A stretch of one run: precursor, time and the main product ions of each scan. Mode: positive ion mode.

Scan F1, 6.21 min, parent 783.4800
70.013 41
139.112 35
142.088 57
144.100 67
145.107 48
165.166 41
181.123 33
193.159 34
201.032 31
215.109 39
251.107 33
336.251 254
337.254 35
346.238 41
358.236 268
359.235 62
360.247 52
374.264 32
375.247 100
376.247 45
384.282 29
387.232 29
387.267 35
388.245 409
388.290 37
388.940 31
389.248 118
390.259 78
391.262 44
406.259 155
418.255 999
419.259 230
420.267 63
422.220 31
434.227 48
434.301 29

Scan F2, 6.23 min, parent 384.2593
125.095 24
144.102 203
163.144 24
181.159 91
182.164 29
238.216 29
250.220 41
266.212 53
324.254 999
325.257 180
326.259 35
338.237 24
366.265 28

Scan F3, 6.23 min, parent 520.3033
124.041 624
144.096 562
150.130 724
153.124 524
164.064 549
167.107 599
176.070 924
194.075 624
206.108 562
207.131 624
208.105 774
224.089 549
225.061 599
237.110 999
240.047 624
241.118 574
245.231 637
250.100 574
278.211 574
279.128 537
280.154 899
281.157 824
284.093 637
306.060 599
306.196 599
311.194 612
320.203 799
348.062 562
379.233 624
420.196 574
446.206 574
479.352 637
482.257 637
483.044 549
492.301 537
518.313 799

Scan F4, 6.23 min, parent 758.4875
100.113 29
123.079 26
142.084 52
144.106 28
166.052 29
179.184 25
180.062 34
241.071 27
336.259 45
339.196 28
346.234 144
355.904 26
358.231 96
360.244 48
375.251 999
376.256 300
377.258 51
378.262 42
388.243 242
389.252 78
390.258 253
391.217 40
391.265 91
402.017 26
404.234 25
406.257 753
407.255 259
408.264 35
409.279 43
418.256 284
419.261 55
420.259 46
518.354 29
570.345 26
755.392 26
756.561 27

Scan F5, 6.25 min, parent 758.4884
142.087 24
208.224 25
336.258 28
346.233 64
358.233 28
359.229 25
360.245 30
374.260 24
375.251 999
376.252 232
377.260 42
388.245 70
390.260 78
391.252 24
406.257 631
407.262 181
418.255 180
419.260 39
559.687 23
756.476 22

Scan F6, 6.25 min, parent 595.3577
57.919 279
125.084 347
141.086 265
142.087 999
143.078 272
170.090 285
198.045 292
199.094 408
200.123 272
206.125 292
214.110 279
228.125 401
288.202 292
336.257 333
338.292 353
351.269 265
352.202 265
364.251 326
366.263 279
375.280 374
396.298 401
406.247 299
415.297 265
416.287 333
460.776 292
469.240 326
509.269 306
510.274 421
530.098 299
551.714 360
553.285 319
566.499 360
580.396 319
581.384 340
592.445 415
593.857 285

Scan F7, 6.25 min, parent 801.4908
137.092 47
144.106 103
151.154 46
154.133 58
210.071 48
266.082 53
336.251 130
337.259 52
346.237 140
347.054 53
347.245 49
358.234 202
359.248 53
375.249 198
377.256 49
388.243 91
389.251 49
403.355 50
406.257 999
407.260 347
409.278 100
418.256 564
419.179 78
419.263 130
420.272 92
422.234 72
434.215 203
434.279 53
435.206 46
448.263 86
450.283 183
465.266 53
754.468 53
758.095 52
763.341 49
799.285 49

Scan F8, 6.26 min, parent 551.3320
89.078 475
112.052 545
142.085 434
147.116 464
149.131 565
157.041 575
157.068 515
165.169 434
166.083 636
188.067 495
208.101 475
227.126 434
232.072 545
255.112 454
284.086 525
287.143 454
292.225 747
306.144 454
331.673 475
336.256 545
363.166 454
365.677 484
366.261 999
380.251 454
385.208 454
406.257 464
481.267 484
517.345 475
521.776 464
524.779 676
528.153 495
531.188 464
534.339 565
549.226 798
549.328 888
549.365 636

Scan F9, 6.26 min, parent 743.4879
144.124 24
163.158 22
176.061 26
180.067 27
210.077 38
257.194 22
314.209 23
330.967 23
346.238 71
348.326 23
353.151 31
360.245 31
361.231 24
375.249 999
376.254 261
377.258 104
378.366 23
379.262 43
388.245 342
389.250 158
390.255 99
391.227 32
391.264 33
393.224 22
403.954 21
406.256 282
407.208 21
407.261 142
413.139 23
418.259 75
419.196 21
420.270 30
421.237 23
436.227 23
633.279 22
697.081 24

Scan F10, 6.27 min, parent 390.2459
111.117 21
137.888 21
138.056 29
141.010 23
166.084 98
167.086 42
176.073 46
182.091 25
210.074 40
218.078 31
222.117 23
247.167 26
254.975 29
303.216 30
311.205 27
336.268 23
349.069 24
349.184 22
352.252 30
353.121 30
354.114 38
358.239 26
362.143 24
378.753 30
387.230 31
388.090 21
388.246 999

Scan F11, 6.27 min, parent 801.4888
135.119 103
141.126 88
144.103 142
158.969 94
210.117 88
211.073 96
226.960 88
231.094 90
246.079 133
262.228 109
265.959 88
336.255 261
337.250 117
344.213 98
346.235 289
346.275 96
358.235 273
362.931 94
372.191 100
375.248 232
387.244 115
391.254 119
399.253 94
406.257 999
406.304 92
407.257 185
418.254 894
419.271 252
420.310 109
434.215 256
434.288 205
435.212 90
450.281 222
561.309 103
729.845 96
798.442 88

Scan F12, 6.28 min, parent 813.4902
147.082 69
165.163 75
166.044 68
175.146 84
193.920 61
264.154 67
265.148 69
306.129 69
334.166 68
336.259 204
337.256 102
338.164 62
338.248 62
358.233 362
359.236 121
362.177 67
366.258 68
374.269 62
375.247 143
376.257 96
388.239 136
391.145 60
418.256 999
418.326 67
419.258 314
420.273 179
434.219 61
435.227 67
445.273 64
449.270 60
495.183 62
560.925 71
640.770 60
645.781 61
754.800 75
811.581 60

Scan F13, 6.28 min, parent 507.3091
111.046 767
141.050 608
155.070 999
156.033 565
160.115 637
171.068 680
179.176 608
180.064 550
184.067 550
193.101 652
210.998 811
243.119 622
246.167 710
250.112 825
263.192 550
274.095 565
294.143 637
300.158 738
300.965 622
323.187 840
333.904 898
337.253 622
341.204 565
350.203 565
350.267 579
379.783 594
403.234 796
421.210 579
424.165 622
429.068 724
437.004 652
467.805 637
468.232 652
483.674 608
490.228 565
505.323 622

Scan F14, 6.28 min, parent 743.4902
142.092 34
144.105 27
154.086 31
176.109 26
180.062 26
191.168 23
210.071 24
222.116 23
226.951 23
285.083 26
318.246 22
336.251 55
343.184 26
358.227 29
360.251 36
366.260 25
375.252 999
376.251 277
377.253 55
378.253 32
387.663 25
388.244 548
389.249 277
389.408 23
390.260 38
391.222 73
391.265 35
392.228 32
405.270 27
406.255 114
407.272 40
418.252 43
419.259 22
497.173 22
724.382 28
743.485 23

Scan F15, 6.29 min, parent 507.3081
127.039 785
127.113 517
141.997 500
144.100 383
147.113 481
155.070 723
159.114 481
183.118 419
197.122 544
215.092 437
230.106 383
236.996 410
243.118 749
245.119 473
260.022 464
277.097 393
277.207 481
284.055 419
301.130 393
326.137 393
336.246 410
348.801 383
350.266 535
366.261 393
381.192 802
392.291 580
411.736 562
435.325 481
437.232 410
450.929 464
467.242 437
468.149 419
504.292 741
504.345 811
505.261 999
505.324 455

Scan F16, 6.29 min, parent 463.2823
127.032 562
142.087 549
155.067 524
166.089 724
168.989 712
170.094 599
186.086 549
188.919 537
199.099 500
214.118 537
219.108 562
236.197 637
237.112 599
243.126 624
245.225 500
273.983 512
280.153 587
282.205 849
306.118 549
330.763 699
332.190 487
337.009 487
338.189 537
372.859 637
374.736 961
376.267 712
377.199 936
388.241 487
406.255 999
416.233 537
416.359 500
420.241 549
424.325 549
426.779 637
426.816 524
460.323 712

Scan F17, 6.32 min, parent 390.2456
144.095 22
148.119 26
149.022 66
153.127 29
166.085 85
181.078 26
190.099 26
204.098 24
222.107 63
247.736 27
266.194 27
275.150 24
278.225 29
291.107 25
299.097 24
303.160 23
306.213 40
310.208 22
315.169 24
325.247 25
329.693 33
331.187 23
333.279 26
340.675 24
348.177 29
349.325 29
353.254 22
361.219 28
363.734 30
366.971 23
372.234 24
378.160 31
381.689 33
387.242 24
388.244 999
388.368 24

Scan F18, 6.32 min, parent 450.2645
144.100 296
161.090 359
164.069 260
165.169 309
183.118 253
213.025 316
223.072 288
261.018 373
268.130 253
303.157 267
311.124 296
321.180 309
335.670 267
336.253 281
341.226 260
356.993 309
365.143 274
368.275 387
368.890 309
372.246 190
387.248 309
388.914 316
390.259 999
392.267 352
407.188 394
411.328 288
421.285 260
428.878 253
433.335 288
436.318 253
447.251 204
448.265 513

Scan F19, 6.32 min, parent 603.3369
137.064 109
141.126 86
144.107 88
150.001 96
154.165 109
166.091 98
167.084 92
207.023 107
214.031 94
217.101 102
222.110 119
244.133 115
250.103 295
258.114 115
306.140 105
313.085 111
323.681 113
336.251 111
352.246 100
353.158 105
358.234 245
359.237 88
364.243 102
364.372 96
366.121 92
372.168 155
374.286 94
375.251 999
376.249 577
378.261 94
403.178 90
406.251 98
497.386 98
563.363 92
585.352 100
600.328 92

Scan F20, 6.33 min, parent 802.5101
151.068 21
154.986 23
207.087 20
210.071 21
221.100 21
226.954 20
325.179 21
358.235 23
369.268 21
375.250 999
376.252 231
377.259 36
390.257 54
403.238 20
418.258 51
432.286 21
437.216 21
446.259 24
450.282 393
451.279 107
452.291 45
453.289 22
468.222 24
513.113 22

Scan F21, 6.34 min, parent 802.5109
144.103 22
375.250 999
376.255 270
377.257 58
390.265 81
450.282 513
451.285 156
452.290 52

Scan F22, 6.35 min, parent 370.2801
91.055 23
93.071 31
121.065 37
127.147 55
127.169 26
133.085 71
137.094 25
139.071 33
142.086 79
144.105 42
147.091 25
148.092 23
165.091 107
207.173 26
209.119 26
227.128 999
228.131 69
313.211 23
350.269 487
351.271 158
352.254 35
352.351 24
353.282 35

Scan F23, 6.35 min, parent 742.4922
167.084 21
375.251 999
376.253 253
377.264 43
378.263 24
388.241 82
389.247 30
390.258 80
391.224 244
392.228 88
393.221 43
450.278 22
739.495 20

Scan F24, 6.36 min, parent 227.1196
95.046 74
103.054 61
111.119 74
112.088 61
118.940 71
121.065 999
122.083 72
125.099 127
133.088 118
145.936 62
147.055 70
147.084 107
148.029 66
149.129 61
150.001 75
152.074 63
154.088 87
154.110 76
161.020 79
162.031 61
162.054 78
165.093 362
180.192 76
182.079 100
184.091 70
186.956 137
191.181 246
196.115 74
196.240 65
205.118 62
209.191 350
211.032 76
213.107 70
214.120 290
215.118 70
225.121 71

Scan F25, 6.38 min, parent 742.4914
142.085 23
375.250 999
376.255 224
377.257 26
388.245 60
389.244 28
390.264 80
391.223 251
392.228 90
393.224 66
394.223 26
432.275 25
432.325 21
435.286 20

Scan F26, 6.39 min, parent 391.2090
129.986 505
145.019 552
149.019 999
166.083 804
167.087 494
169.044 413
207.042 413
221.085 517
222.118 413
264.824 609
296.145 448
317.203 437
324.870 597
334.239 299
348.136 552
349.183 471
353.154 574
357.233 597
359.191 459
371.734 747
374.228 437
380.248 540
388.247 494
389.251 770

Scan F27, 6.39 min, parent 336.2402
95.081 73
107.079 52
129.051 65
130.082 69
140.915 56
142.086 70
144.110 68
147.069 56
165.154 55
175.149 66
185.140 64
193.163 74
207.097 51
245.727 73
247.207 55
267.137 90
276.164 48
300.064 51
320.232 51
325.200 83
325.236 47
326.098 51
334.234 999

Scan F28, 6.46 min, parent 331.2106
101.062 500
129.054 946
135.002 372
137.134 627
144.000 404
161.098 383
188.999 372
205.092 701
217.049 489
219.055 478
228.197 457
231.143 415
237.968 404
241.275 415
250.097 372
251.111 415
260.154 446
267.086 468
275.144 680
282.151 446
287.149 383
291.150 468
291.892 500
301.158 935
307.241 489
310.173 999
310.667 999
313.212 383
319.655 627
321.077 531
329.219 510

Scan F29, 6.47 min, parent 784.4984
144.100 60
180.099 67
220.929 74
268.189 64
304.083 61
350.259 58
353.862 57
362.162 68
366.269 57
374.270 117
375.250 999
376.253 330
389.240 58
390.256 78
391.220 58
403.267 68
404.274 61
424.854 60
429.262 65
429.337 58
430.904 60
432.273 374
433.273 186
434.281 202
435.290 95
436.248 60
497.235 61
511.340 64
581.983 60
588.109 67
715.369 60
737.865 80
763.489 98
773.969 64
774.417 77
782.923 61

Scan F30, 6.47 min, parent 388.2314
121.028 417
144.098 533
149.055 456
166.090 999
166.160 397
167.033 485
189.924 378
204.054 339
209.121 378
222.106 291
287.028 378
299.080 407
300.092 388
332.224 465
341.215 349
355.274 465
362.223 407
370.160 388
385.262 456
386.070 417
386.196 427
386.223 417
386.286 339

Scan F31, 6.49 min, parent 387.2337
95.087 788
135.087 618
149.028 526
156.085 552
166.083 999
178.166 473
188.110 605
210.160 670
217.122 578
222.113 788
275.104 486
276.240 618
286.899 513
315.109 513
324.250 486
325.258 618
327.850 565
341.957 683
344.161 473
351.202 591
363.245 500
365.026 710
384.275 526
384.415 565
385.254 486
385.402 644

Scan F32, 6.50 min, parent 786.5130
132.986 81
198.087 87
222.110 89
251.133 97
310.906 89
337.257 110
348.240 89
350.255 85
351.273 97
354.292 97
369.165 81
373.190 83
374.266 83
375.249 999
376.260 433
377.261 81
380.202 104
383.171 93
398.311 85
404.230 87
432.272 365
433.282 160
433.314 95
434.288 339
435.293 223
437.245 87
460.258 85
468.968 87
500.216 91
501.213 99
515.265 99
639.391 100
677.719 81
724.715 93
767.456 85
786.507 108

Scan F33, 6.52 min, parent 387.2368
149.031 449
166.086 999
182.016 483
185.037 539
204.110 438
217.154 404
219.140 572
219.170 505
222.111 988
235.104 685
237.023 415
275.273 404
307.213 449
326.138 606
341.836 584
342.686 460
345.092 438
348.274 438
349.184 775
355.694 673
365.703 595
367.276 572
368.260 528
385.172 337
385.287 651

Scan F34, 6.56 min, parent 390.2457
98.104 310
109.100 203
121.048 265
133.099 254
149.023 231
166.086 587
167.036 288
202.095 231
222.114 231
233.150 265
277.220 243
302.261 237
304.298 254
305.684 203
315.166 209
316.191 271
329.994 209
331.079 293
333.265 260
334.239 231
349.166 186
364.085 293
373.148 248
374.229 197
383.889 254
387.255 378
388.199 231
388.254 999

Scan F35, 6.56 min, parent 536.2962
107.088 60
142.086 118
158.090 84
203.140 78
204.102 63
210.144 88
215.037 60
226.179 72
237.111 113
247.108 63
278.136 142
280.150 103
282.028 68
287.709 62
293.052 67
312.234 60
316.177 71
322.269 67
355.259 62
367.158 117
367.192 62
376.170 66
390.163 63
420.201 999
420.298 92
420.906 63
421.200 174
434.214 66
446.248 63
450.693 76
482.817 71
501.259 66
521.367 68
533.365 68
534.310 84
534.347 87

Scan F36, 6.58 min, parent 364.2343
91.054 36
95.084 57
109.101 35
110.109 39
110.977 39
121.102 62
123.080 113
123.115 36
124.085 37
125.096 32
130.050 58
133.100 35
135.119 59
137.095 39
140.076 32
142.086 60
144.097 32
147.157 47
158.082 999
158.112 34
159.084 156
161.126 34
165.087 32
179.178 39
189.164 96
190.168 55
193.159 32
207.175 943
208.176 207
222.072 32
280.210 34
296.992 34
302.257 35
319.057 39
336.253 52
350.269 137

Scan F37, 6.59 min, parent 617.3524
137.132 154
142.084 154
142.111 151
166.083 144
171.094 131
203.035 138
222.107 177
225.163 167
226.955 147
235.103 180
250.102 560
250.166 151
251.108 151
270.311 180
297.239 170
323.223 226
338.208 138
345.221 138
351.286 160
366.266 177
372.249 200
374.240 134
375.257 262
376.246 282
390.259 999
390.312 167
390.343 144
391.259 377
404.238 226
419.222 157
441.319 164
487.150 174
513.240 144
530.267 138
615.369 305
615.482 160

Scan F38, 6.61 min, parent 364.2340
93.073 41
95.085 88
98.107 41
109.061 53
109.100 135
111.083 106
119.087 83
123.082 131
124.085 53
131.085 42
133.107 51
136.120 41
137.094 75
138.133 49
139.105 44
149.135 43
150.101 44
151.116 43
152.114 43
158.082 999
159.084 107
165.129 78
168.146 42
179.181 92
189.164 152
207.143 47
207.174 994
208.178 174
266.215 44
286.312 57
319.134 45
326.170 49
336.257 67
348.267 81
350.270 120
362.227 42

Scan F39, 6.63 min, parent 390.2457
133.062 374
142.087 382
144.101 365
149.022 999
151.097 391
161.000 391
161.129 374
164.069 426
166.080 887
179.977 365
193.071 330
200.968 452
210.089 660
220.090 330
223.111 339
234.120 487
237.256 434
263.166 339
271.155 556
293.914 348
294.071 565
298.159 391
309.194 339
319.166 356
330.203 348
343.184 495
351.172 348
351.993 574
361.984 356
370.719 478
372.261 400
372.653 339
379.260 382
387.248 591
388.200 374
388.248 956

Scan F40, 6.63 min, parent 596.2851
125.105 96
131.051 84
135.124 81
142.085 557
143.092 84
144.103 81
147.135 99
163.150 84
173.135 82
207.185 182
210.147 96
216.138 126
219.138 94
226.080 139
232.092 231
236.130 82
244.133 193
250.100 82
264.077 101
265.978 88
276.239 107
303.133 84
349.236 96
350.270 999
351.276 249
354.184 96
365.216 101
368.275 96
388.259 96
393.209 128
404.230 139
434.173 88
445.261 98
483.276 86
546.181 92
588.206 82

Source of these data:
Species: Cyanobacteria
Instrument: maXis
Study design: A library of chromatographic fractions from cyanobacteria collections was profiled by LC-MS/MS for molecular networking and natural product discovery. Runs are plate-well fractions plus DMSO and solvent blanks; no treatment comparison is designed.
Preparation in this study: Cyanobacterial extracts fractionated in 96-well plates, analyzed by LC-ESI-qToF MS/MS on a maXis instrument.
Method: LC-ESI-qToF MS/MS, maXis
Study: Cyanobacteria
Repository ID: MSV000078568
